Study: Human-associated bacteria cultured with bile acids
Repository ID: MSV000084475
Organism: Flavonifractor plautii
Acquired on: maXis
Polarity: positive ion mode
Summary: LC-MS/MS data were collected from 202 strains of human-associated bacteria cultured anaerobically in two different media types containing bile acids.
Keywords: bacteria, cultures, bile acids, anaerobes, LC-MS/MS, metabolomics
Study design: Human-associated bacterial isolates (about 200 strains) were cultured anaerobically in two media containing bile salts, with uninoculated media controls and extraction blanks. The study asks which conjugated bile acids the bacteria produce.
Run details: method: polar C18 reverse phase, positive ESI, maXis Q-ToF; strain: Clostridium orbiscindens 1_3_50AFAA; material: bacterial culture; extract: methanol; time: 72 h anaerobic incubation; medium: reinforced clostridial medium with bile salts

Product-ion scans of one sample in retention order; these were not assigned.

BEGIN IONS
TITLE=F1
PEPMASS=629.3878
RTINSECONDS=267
335.229 14
353.250 100
354.249 18
371.258 30
372.264 21
389.272 16
399.238 39
399.737 20
408.244 58
408.741 10
409.250 9
417.246 44
417.746 34
418.760 10
426.254 63
426.753 22
427.248 15
429.259 83
430.265 11
435.257 36
435.765 28
445.228 23
446.228 10
447.272 24
463.232 17
481.249 22
620.889 11
629.391 25
END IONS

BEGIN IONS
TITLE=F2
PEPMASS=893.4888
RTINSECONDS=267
80.949 3
82.945 3
102.055 3
227.182 2
429.260 17
430.265 8
451.243 73
452.249 17
453.259 2
469.256 5
481.272 2
487.220 100
488.225 31
489.217 34
490.221 5
638.323 3
648.371 3
668.370 2
691.849 2
851.492 4
852.513 2
857.526 6
858.450 2
858.546 3
869.509 2
870.522 3
END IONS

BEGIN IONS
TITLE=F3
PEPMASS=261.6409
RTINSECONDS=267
91.055 18
120.082 11
132.027 12
148.072 11
155.052 13
169.071 16
171.117 21
173.090 19
176.076 14
191.076 12
191.102 14
192.094 22
194.046 12
194.103 19
195.084 13
201.123 21
202.120 12
205.110 49
210.122 12
211.112 17
213.173 12
214.112 56
223.116 100
227.178 11
232.122 79
241.126 53
250.131 33
253.191 17
END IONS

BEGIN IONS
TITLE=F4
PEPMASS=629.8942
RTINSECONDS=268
245.147 15
335.242 11
353.246 13
354.245 17
371.259 37
399.237 24
399.740 22
408.243 38
408.743 38
409.243 15
417.249 90
417.758 25
420.409 14
426.259 28
426.759 52
429.256 100
430.263 16
435.258 65
435.755 22
436.267 13
445.220 20
447.276 14
451.259 11
464.243 20
481.260 23
571.172 11
599.780 11
629.887 53
END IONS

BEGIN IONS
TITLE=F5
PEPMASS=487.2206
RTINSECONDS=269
79.027 9
80.947 35
82.943 6
90.977 6
136.089 6
152.055 6
184.976 7
237.160 6
263.050 7
283.103 6
283.132 10
353.251 10
355.159 10
358.169 7
396.056 7
427.204 14
427.256 6
429.262 41
445.228 22
449.227 6
451.242 100
452.249 29
453.242 9
463.236 40
469.251 11
471.317 9
481.234 18
481.290 7
END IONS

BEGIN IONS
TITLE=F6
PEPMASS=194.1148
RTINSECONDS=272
98.985 8
107.050 30
107.146 15
108.052 18
111.019 7
119.898 7
124.088 9
135.044 100
136.090 8
141.140 10
149.103 11
154.039 5
158.025 6
176.080 9
178.946 10
END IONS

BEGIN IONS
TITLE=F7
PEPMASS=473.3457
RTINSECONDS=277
86.096 7
97.027 9
130.052 8
146.025 7
157.095 10
178.928 8
200.954 8
216.934 9
241.093 7
247.012 15
253.090 10
254.875 9
270.917 7
285.114 8
289.073 8
291.013 7
291.045 6
310.944 5
314.958 8
331.879 8
338.873 4
342.198 9
354.892 5
392.920 6
411.943 7
429.242 6
473.345 100
END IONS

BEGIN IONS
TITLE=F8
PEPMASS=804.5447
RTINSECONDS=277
87.055 13
102.053 20
127.097 10
139.053 14
169.135 11
173.126 10
242.096 11
258.110 11
285.157 12
299.125 13
322.898 10
330.918 12
370.124 10
371.233 11
412.181 11
413.145 12
422.128 11
449.177 10
486.217 16
508.304 14
565.211 14
579.391 13
596.839 15
646.879 15
687.739 11
724.000 10
747.599 13
804.547 100
END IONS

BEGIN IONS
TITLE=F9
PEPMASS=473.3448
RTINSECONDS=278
90.978 11
129.105 9
134.131 5
143.082 6
143.120 4
150.133 5
180.008 4
223.106 4
229.149 7
234.938 5
253.075 8
263.091 6
271.119 4
278.018 10
303.104 7
319.078 6
330.805 4
334.846 8
343.006 6
355.954 5
392.750 5
405.151 4
411.039 5
411.075 4
413.139 6
429.259 10
431.298 7
473.349 100
END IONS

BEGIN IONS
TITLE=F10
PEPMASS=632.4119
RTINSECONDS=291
159.117 3
247.168 3
319.241 3
337.253 4
355.264 100
356.266 29
357.271 5
373.273 19
374.276 6
419.766 2
429.234 3
431.278 13
432.281 2
437.273 4
447.243 12
448.246 4
465.251 24
466.261 6
483.265 5
END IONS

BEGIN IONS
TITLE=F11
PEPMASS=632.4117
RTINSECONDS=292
213.164 3
245.153 4
319.245 3
337.253 4
355.264 100
356.267 26
373.273 23
374.281 5
410.260 2
428.273 2
429.232 2
431.278 18
432.282 4
447.242 14
448.245 4
465.253 24
466.256 4
483.262 6
484.266 4
END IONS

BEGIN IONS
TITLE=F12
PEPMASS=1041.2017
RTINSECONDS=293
355.263 27
356.269 12
373.275 58
374.276 16
391.281 7
623.410 13
623.911 10
624.409 6
632.415 100
632.914 86
633.414 35
633.913 12
634.419 5
634.921 5
781.566 4
799.570 6
800.571 4
817.583 39
818.588 12
819.565 4
836.565 7
837.061 9
837.526 5
838.050 4
855.529 61
856.534 34
857.533 15
858.546 4
END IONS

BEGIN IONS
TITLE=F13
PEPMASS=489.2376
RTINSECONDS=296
80.947 68
82.944 22
128.952 9
129.021 11
130.090 13
138.025 9
140.071 11
161.026 10
201.165 9
228.200 11
337.245 16
355.262 22
393.208 9
411.224 19
412.221 16
425.196 10
429.232 42
431.277 92
431.499 9
433.245 14
434.244 11
447.241 68
448.251 12
453.260 49
454.266 20
465.250 100
466.264 14
483.255 28
END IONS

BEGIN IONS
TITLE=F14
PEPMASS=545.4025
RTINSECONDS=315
90.978 15
133.984 6
140.072 7
143.119 6
186.032 7
208.931 10
230.116 8
242.962 4
249.123 5
251.973 5
275.900 7
286.867 5
288.934 7
292.858 6
316.942 5
333.015 4
337.167 7
349.192 8
424.881 6
433.222 5
482.208 5
485.122 3
503.213 4
503.256 6
509.216 5
521.293 5
541.164 7
545.400 100
END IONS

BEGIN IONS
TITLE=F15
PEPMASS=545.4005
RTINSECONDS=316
102.958 3
142.967 3
184.891 3
205.981 3
228.981 3
244.868 3
271.122 6
274.246 2
274.876 3
284.905 2
296.968 3
304.978 2
324.897 4
325.137 4
345.879 2
352.176 5
355.815 3
376.848 3
419.257 2
430.234 4
431.063 4
448.249 5
482.247 2
482.849 2
494.005 3
545.404 100
END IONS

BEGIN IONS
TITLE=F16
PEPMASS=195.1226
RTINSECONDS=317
80.948 7
98.986 7
102.943 7
107.047 44
108.051 8
135.044 100
136.048 16
149.107 7
156.962 6
164.877 7
179.061 6
END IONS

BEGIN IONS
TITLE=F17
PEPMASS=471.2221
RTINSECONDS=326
113.096 6
115.037 8
128.956 7
136.003 5
136.922 5
163.132 7
225.180 9
245.002 5
283.075 5
287.951 5
310.942 8
390.067 7
410.972 6
413.264 15
429.243 6
431.275 4
435.249 100
436.254 42
437.270 4
438.503 4
439.093 3
469.247 4
END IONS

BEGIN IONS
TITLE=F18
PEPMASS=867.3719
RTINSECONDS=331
118.002 3
120.987 4
140.995 3
216.932 5
231.119 4
250.182 3
258.963 3
280.962 4
284.983 4
335.092 6
412.915 3
414.265 4
428.092 5
437.198 3
453.166 100
454.174 24
455.168 17
473.231 4
484.848 3
547.164 3
642.816 4
651.672 4
666.692 3
701.395 3
723.124 3
752.747 4
792.388 3
828.233 4
END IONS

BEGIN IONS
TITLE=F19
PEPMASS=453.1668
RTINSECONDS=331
128.956 6
151.144 7
157.087 8
194.941 5
220.906 5
257.273 6
323.044 10
324.829 5
354.941 6
359.247 13
400.235 4
413.265 100
414.108 4
414.272 30
415.268 5
416.268 6
416.891 4
453.164 30
END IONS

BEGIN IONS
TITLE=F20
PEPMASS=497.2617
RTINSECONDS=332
83.059 28
90.977 11
129.107 11
158.963 12
161.010 8
185.013 7
193.024 8
196.928 8
197.124 8
226.947 8
230.852 10
242.947 8
249.082 7
256.850 8
277.079 7
304.992 6
317.024 6
330.164 8
339.031 8
340.999 9
362.868 8
365.091 10
435.241 32
437.193 100
438.194 26
440.207 9
451.244 6
466.257 6
END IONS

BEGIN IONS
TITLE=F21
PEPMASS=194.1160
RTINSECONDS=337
85.943 4
96.052 7
98.059 5
107.048 73
108.058 8
112.075 6
116.999 8
135.043 100
135.092 5
136.047 22
137.108 6
146.028 6
149.105 8
150.087 8
162.910 4
169.952 5
192.173 6
194.120 9
END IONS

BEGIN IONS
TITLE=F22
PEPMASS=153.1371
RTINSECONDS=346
77.033 12
107.062 10
153.140 100
END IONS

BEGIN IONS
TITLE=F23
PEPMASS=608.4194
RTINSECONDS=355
135.115 3
147.119 2
163.149 2
189.161 3
203.179 2
221.155 3
247.173 3
261.185 3
275.203 5
339.268 9
357.278 100
358.282 31
403.270 4
403.765 2
412.280 4
421.280 3
431.248 17
432.254 5
449.256 24
450.262 5
454.252 2
467.272 12
468.275 3
608.424 3
END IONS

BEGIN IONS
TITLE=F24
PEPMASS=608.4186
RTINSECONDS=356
135.118 3
175.147 3
181.119 2
195.137 3
207.136 2
209.156 2
247.170 3
261.189 5
321.258 4
339.270 6
357.278 100
358.283 32
359.283 4
375.294 2
394.267 4
403.273 2
412.775 3
413.250 2
413.265 2
431.246 13
432.255 6
449.258 23
450.265 4
451.263 2
467.268 16
468.271 2
608.416 3
END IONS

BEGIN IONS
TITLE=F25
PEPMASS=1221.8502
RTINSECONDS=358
437.265 70
438.271 15
439.268 5
823.543 4
824.540 11
825.550 11
826.543 6
827.534 5
828.532 3
829.555 100
830.560 53
831.568 20
832.574 4
END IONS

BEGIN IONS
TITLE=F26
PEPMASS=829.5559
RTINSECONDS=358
357.281 3
415.280 15
433.297 4
436.248 2
437.105 2
437.197 17
437.263 100
438.199 4
438.268 26
439.193 2
455.270 3
757.510 3
829.562 4
END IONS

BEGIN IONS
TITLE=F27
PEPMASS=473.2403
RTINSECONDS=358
80.949 31
82.945 7
109.102 14
163.109 6
236.029 8
288.905 9
307.103 6
315.004 6
329.111 8
359.360 6
381.172 8
394.188 9
406.199 12
413.236 19
415.279 100
416.282 23
417.170 10
418.854 9
431.247 36
433.301 11
433.754 6
435.279 8
437.266 48
438.273 12
447.244 18
449.262 14
450.269 7
455.156 7
END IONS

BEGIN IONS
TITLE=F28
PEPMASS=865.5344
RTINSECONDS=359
80.949 17
326.373 6
415.281 7
437.266 24
467.246 3
469.177 3
470.951 4
472.959 3
473.179 4
473.241 100
474.258 16
475.239 44
476.235 10
477.242 6
565.169 3
565.679 4
571.303 4
574.242 3
583.144 4
630.407 4
641.235 4
659.160 3
701.111 4
705.183 4
716.906 4
823.545 3
827.530 4
852.537 5
END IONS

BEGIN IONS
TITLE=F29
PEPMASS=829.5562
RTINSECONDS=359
250.863 2
364.182 2
373.904 2
415.284 6
416.288 3
435.253 4
437.195 12
437.264 100
438.188 5
438.266 27
439.269 6
455.261 3
471.268 2
641.154 2
757.505 3
825.522 2
829.562 4
END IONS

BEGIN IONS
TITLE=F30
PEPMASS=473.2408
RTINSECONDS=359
80.948 100
82.945 57
140.070 30
161.068 14
200.953 9
235.169 6
367.204 9
370.154 12
388.329 13
395.220 15
396.207 8
412.724 12
413.236 27
415.284 55
416.301 7
418.709 7
430.261 5
431.248 18
433.290 15
434.304 6
437.262 76
438.277 23
439.305 13
449.252 28
455.278 6
467.266 25
471.363 8
473.237 16
END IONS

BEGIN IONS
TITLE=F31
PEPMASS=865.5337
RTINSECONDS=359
80.950 12
184.070 4
200.949 3
233.131 3
357.280 4
359.291 6
390.230 6
415.282 14
435.214 3
437.263 30
438.270 7
439.207 3
439.255 3
472.776 3
473.241 100
473.309 3
474.245 39
475.236 45
476.240 11
495.219 3
511.321 3
528.835 3
603.165 3
608.216 3
684.657 3
811.177 3
821.695 3
825.533 5
END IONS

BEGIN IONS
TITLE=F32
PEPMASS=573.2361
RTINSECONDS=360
155.084 9
158.961 10
206.995 11
209.155 14
216.935 9
293.207 10
314.100 9
342.008 13
365.169 12
411.207 9
412.277 9
431.249 9
437.263 100
438.273 9
467.257 8
485.285 11
488.203 9
493.188 9
505.254 11
506.257 11
507.222 10
527.152 8
531.201 8
532.989 9
544.219 8
552.205 9
553.185 13
561.144 10
END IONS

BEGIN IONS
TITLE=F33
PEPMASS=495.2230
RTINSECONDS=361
115.085 8
158.963 9
172.114 5
223.061 5
229.163 10
308.937 9
336.132 7
380.988 7
393.161 5
401.252 7
417.261 7
431.244 5
436.974 14
437.265 100
438.263 12
449.255 7
450.983 8
457.267 4
467.264 5
476.850 10
END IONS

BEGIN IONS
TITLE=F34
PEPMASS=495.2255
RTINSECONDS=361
80.948 10
90.977 11
91.021 6
126.949 9
177.006 13
193.084 8
204.907 9
216.921 10
289.913 13
335.047 6
383.135 8
399.098 7
418.104 6
431.254 12
432.252 8
433.191 9
434.839 10
437.203 10
437.268 100
438.266 49
439.984 5
440.222 14
450.257 9
453.243 5
455.269 8
END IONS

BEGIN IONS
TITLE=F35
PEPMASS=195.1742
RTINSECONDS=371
81.073 12
84.082 13
98.061 6
107.051 29
108.048 8
109.036 6
110.059 4
111.935 9
135.045 100
137.059 9
139.116 17
140.947 4
154.074 8
158.024 6
171.011 6
END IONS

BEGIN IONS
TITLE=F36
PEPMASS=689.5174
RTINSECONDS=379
90.976 12
128.957 6
158.969 7
175.037 8
182.029 6
188.929 7
216.922 9
226.950 15
231.984 6
252.878 5
253.880 7
310.868 8
350.165 7
351.164 7
355.261 5
380.808 5
402.217 6
422.196 5
437.288 7
473.278 6
488.789 5
536.805 8
540.135 5
552.891 5
594.916 8
625.305 7
679.899 6
689.521 100
END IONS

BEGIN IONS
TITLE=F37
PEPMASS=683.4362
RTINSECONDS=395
86.094 7
115.115 7
158.962 5
200.951 12
216.924 8
226.950 10
258.933 7
285.002 7
294.868 5
298.887 6
342.239 6
350.873 6
356.071 6
391.962 9
407.996 5
409.869 6
426.827 7
462.277 6
500.156 5
568.760 5
592.823 5
598.875 8
617.105 7
639.019 8
641.023 5
680.452 8
681.294 9
683.437 100
END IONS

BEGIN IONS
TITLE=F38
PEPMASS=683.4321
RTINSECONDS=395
91.057 6
101.965 4
119.086 4
140.067 10
184.106 4
200.952 8
202.958 5
216.919 5
219.061 4
226.947 5
252.872 8
285.026 5
286.907 5
310.922 4
336.937 6
345.241 8
348.936 5
355.071 4
357.833 6
370.885 4
394.892 4
463.031 4
464.766 4
479.188 4
486.974 4
673.506 4
680.447 5
683.432 100
END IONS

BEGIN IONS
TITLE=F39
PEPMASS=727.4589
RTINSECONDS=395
90.974 12
128.954 12
140.064 11
158.968 9
165.969 15
190.927 15
226.953 28
242.935 9
250.039 12
252.872 9
264.924 9
264.940 13
320.859 14
321.863 17
326.825 14
352.801 10
375.185 9
378.900 15
383.799 9
388.848 9
394.882 9
404.836 11
414.906 10
455.199 11
456.832 10
503.099 15
598.974 9
727.461 100
END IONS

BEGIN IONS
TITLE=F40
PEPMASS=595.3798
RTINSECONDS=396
80.946 6
132.986 5
135.004 4
184.071 6
186.889 5
200.953 8
218.966 5
237.072 8
252.877 18
253.882 5
265.181 5
311.298 5
312.319 3
313.331 6
320.871 6
346.806 7
349.973 5
371.153 5
371.948 5
386.047 5
431.258 5
443.801 3
467.252 4
501.128 5
550.302 4
555.320 4
592.222 3
595.383 100
END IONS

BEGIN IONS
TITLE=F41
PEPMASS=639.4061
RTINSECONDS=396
126.971 3
128.948 3
158.966 5
184.891 5
186.881 2
188.067 3
226.883 4
252.869 4
265.279 5
275.196 5
284.269 4
311.294 5
320.858 4
388.260 5
391.196 3
410.791 4
434.950 4
459.219 3
539.643 4
552.291 3
573.339 5
576.371 2
578.043 2
626.489 3
639.407 100
END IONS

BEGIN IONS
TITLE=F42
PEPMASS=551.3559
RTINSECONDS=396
104.009 9
159.998 8
179.069 9
184.889 14
195.066 5
229.138 8
263.107 9
269.894 8
319.006 7
319.225 7
321.089 12
347.162 4
362.921 7
371.953 6
392.158 9
417.256 6
437.261 21
493.984 8
494.128 8
517.189 5
543.364 10
546.032 6
551.355 100
END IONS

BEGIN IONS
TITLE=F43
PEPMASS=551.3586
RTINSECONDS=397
82.944 6
128.037 9
132.984 7
171.062 8
183.097 7
200.953 7
214.108 5
216.924 9
223.064 6
223.163 5
249.111 8
253.063 7
283.012 6
299.178 6
301.888 7
306.921 7
346.232 10
413.266 5
420.904 5
437.212 7
438.263 10
465.229 6
493.339 6
530.483 6
547.493 10
548.362 13
548.683 8
551.354 100
END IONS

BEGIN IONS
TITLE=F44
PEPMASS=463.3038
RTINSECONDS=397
81.071 7
83.058 11
90.975 9
158.963 7
162.136 8
179.067 8
192.034 10
193.004 9
198.116 9
226.946 6
227.072 10
266.024 7
284.815 7
299.061 8
343.001 7
407.271 10
461.281 8
463.304 100
END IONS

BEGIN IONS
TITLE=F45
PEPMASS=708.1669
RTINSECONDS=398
87.042 10
90.976 10
135.082 10
136.088 8
164.915 10
185.072 6
196.027 13
200.959 18
217.947 7
226.952 7
229.139 12
252.920 11
301.069 9
336.925 9
347.770 7
349.165 7
352.801 10
357.069 7
358.930 8
415.771 9
423.242 7
453.260 8
523.244 10
525.035 10
600.773 7
661.409 7
706.492 7
708.171 100
END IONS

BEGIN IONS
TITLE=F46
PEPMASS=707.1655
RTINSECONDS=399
95.085 6
128.951 7
174.952 5
184.887 7
200.955 18
205.157 8
216.928 8
226.057 6
226.950 15
232.909 5
237.006 7
242.943 7
274.146 9
336.302 5
336.931 5
343.222 12
346.782 10
369.772 8
405.178 6
419.285 5
484.739 6
488.858 7
490.912 6
511.105 7
527.004 6
575.005 6
705.448 5
707.168 100
END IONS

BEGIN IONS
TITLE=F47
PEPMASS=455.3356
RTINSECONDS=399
138.985 5
170.963 4
182.893 3
184.888 17
185.887 4
202.898 5
230.090 3
252.880 6
256.266 6
319.233 8
322.141 2
372.855 2
382.349 4
441.374 4
453.191 3
455.334 100
END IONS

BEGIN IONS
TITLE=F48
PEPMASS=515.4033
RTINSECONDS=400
83.060 100
84.057 8
99.043 10
128.952 13
132.995 13
158.968 8
161.018 11
175.033 13
182.119 13
184.894 9
185.884 7
218.920 10
254.896 9
284.287 11
291.070 8
302.857 7
313.850 14
315.190 8
344.233 9
352.791 9
356.839 11
374.245 14
375.143 9
455.267 8
455.341 9
512.501 27
513.325 9
513.523 12
END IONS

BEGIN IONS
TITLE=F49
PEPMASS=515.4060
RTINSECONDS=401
83.060 100
106.968 3
128.956 4
140.970 4
159.966 4
184.891 16
195.916 5
243.948 5
252.874 3
262.865 4
283.268 9
293.146 3
315.198 3
360.328 3
453.336 7
455.325 12
456.338 8
457.336 5
471.273 5
513.301 3
END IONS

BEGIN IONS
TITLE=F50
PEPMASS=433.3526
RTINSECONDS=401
90.977 100
120.002 6
158.964 69
163.034 6
165.051 5
182.894 9
184.890 28
185.890 6
187.044 8
226.954 17
227.960 7
252.878 16
311.295 8
373.210 4
431.289 7
431.424 5
END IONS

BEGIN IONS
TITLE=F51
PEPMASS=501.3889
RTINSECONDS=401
90.977 42
91.982 8
114.066 12
128.950 6
158.965 100
159.968 7
162.931 5
169.033 5
184.075 11
184.889 32
184.952 8
198.997 12
226.951 31
242.848 8
252.875 31
255.276 9
291.215 10
320.863 17
437.226 14
461.261 10
480.216 8
498.463 9
END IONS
